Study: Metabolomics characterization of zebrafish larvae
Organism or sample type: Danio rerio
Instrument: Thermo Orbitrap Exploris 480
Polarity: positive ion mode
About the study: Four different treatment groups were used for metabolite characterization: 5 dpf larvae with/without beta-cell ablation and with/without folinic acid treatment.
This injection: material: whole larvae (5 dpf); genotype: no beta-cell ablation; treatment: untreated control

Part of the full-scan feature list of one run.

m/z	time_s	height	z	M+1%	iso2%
212.201	156	1.8e5	-	-	-
485.356	156	1.6e5	1	34	-
864.630	156	1.5e5	-	-	-
470.359	156	1.3e5	-	-	-
788.655	156	1.3e5	-	-	-
658.510	156	9.1e4	-	-	-
414.306	156	9.1e4	-	-	-
637.520	156	8.7e4	-	-	-
432.280	156	8.4e4	-	-	-
188.082	157	7.0e5	-	-	-
566.336	157	6.2e5	1	29	-
255.997	157	6.1e5	-	-	-
599.504	157	5.2e5	1	40	-
137.071	157	5.1e5	-	-	-
758.570	157	4.7e5	1	37	-
811.530	157	4.0e5	-	-	-
336.326	157	3.8e5	1	26	-
859.531	157	2.9e5	1	56	-
537.536	157	2.6e5	-	-	-
87.625	157	2.4e5	-	-	-
441.330	157	2.4e5	2	73	-
774.600	157	2.4e5	1	57	-
611.504	157	2.1e5	1	47	-
581.240	157	1.9e5	-	-	-
746.569	157	1.8e5	1	55	-
371.101	157	1.7e5	-	-	-
764.607	157	1.6e5	-	-	-
554.176	157	1.6e5	-	-	-
748.584	157	1.4e5	-	-	-
419.317	157	1.4e5	-	-	-
241.180	157	1.3e5	-	-	-
871.532	157	1.3e5	-	-	-
582.245	157	1.2e5	-	-	-
299.306	157	1.2e5	-	-	-
507.369	157	1.2e5	-	-	-
70.570	157	1.1e5	-	-	-
161.096	157	1.0e5	-	-	-
226.217	157	1.0e5	-	-	-
141.091	157	1.0e5	-	-	-
346.259	157	9.7e4	-	-	-
184.170	157	8.7e4	-	-	-
257.995	158	2.8e5	-	-	-
215.128	158	2.6e5	-	-	-
247.242	158	2.5e5	-	-	-
285.221	158	2.2e5	-	-	-
266.106	158	2.2e5	-	-	-
315.228	158	1.5e5	-	-	-
343.205	158	1.5e5	-	-	-
720.556	158	1.3e5	-	-	-
446.095	158	1.3e5	-	-	-
848.544	158	9.7e4	-	-	-
529.382	158	9.0e4	-	-	-
273.135	158	8.8e4	-	-	-
211.133	158	7.6e5	1	13	-
82.053	158	5.9e5	-	-	-
100.287	158	1.3e5	-	-	-
486.379	158	9.1e4	-	-	-
485.858	158	9.0e4	2	62	-
346.332	159	3.2e5	1	24	-
387.079	159	2.7e5	-	-	-
92.950	159	1.8e5	-	-	-
555.176	159	9.1e4	-	-	-
786.528	159	8.2e4	-	-	-
312.237	159	8.0e4	-	-	-
311.233	160	2.0e5	-	-	-
680.481	160	8.6e4	-	-	-
517.350	160	8.6e4	-	-	-
243.207	160	8.3e4	-	-	-
878.574	160	2.6e5	1	67	-
188.165	160	1.9e5	-	-	-
861.547	160	1.2e5	-	-	-
295.211	160	1.1e5	-	-	-
456.344	160	1.1e5	-	-	-
270.206	160	1.1e5	-	-	-
170.154	160	9.2e4	-	-	-
341.153	160	8.5e4	-	-	-
254.160	160	8.2e4	-	-	-
128.045	161	6.5e5	-	-	-
211.169	161	2.8e5	-	-	-
209.154	161	2.8e5	-	-	-
87.625	161	2.6e5	-	-	-
193.159	161	2.3e5	-	-	-
450.270	161	2.2e5	-	-	-
270.279	161	2.1e5	-	-	-
546.700	161	2.0e5	3	55	-
334.223	161	1.9e5	-	-	-
175.148	161	1.8e5	-	-	-
356.265	161	1.8e5	-	-	-
317.196	161	1.7e5	-	-	-
575.503	161	1.7e5	1	54	-
601.519	161	1.5e5	1	53	-
334.311	161	1.4e5	-	-	-
531.690	161	1.3e5	3	114	-
302.132	161	1.3e5	-	-	-
788.520	161	1.1e5	2	83	-
554.239	161	1.0e5	-	-	-
144.138	161	1.0e5	-	-	-
706.540	161	9.6e4	-	-	-
248.149	161	9.4e4	-	-	-
298.186	161	8.5e4	-	-	-
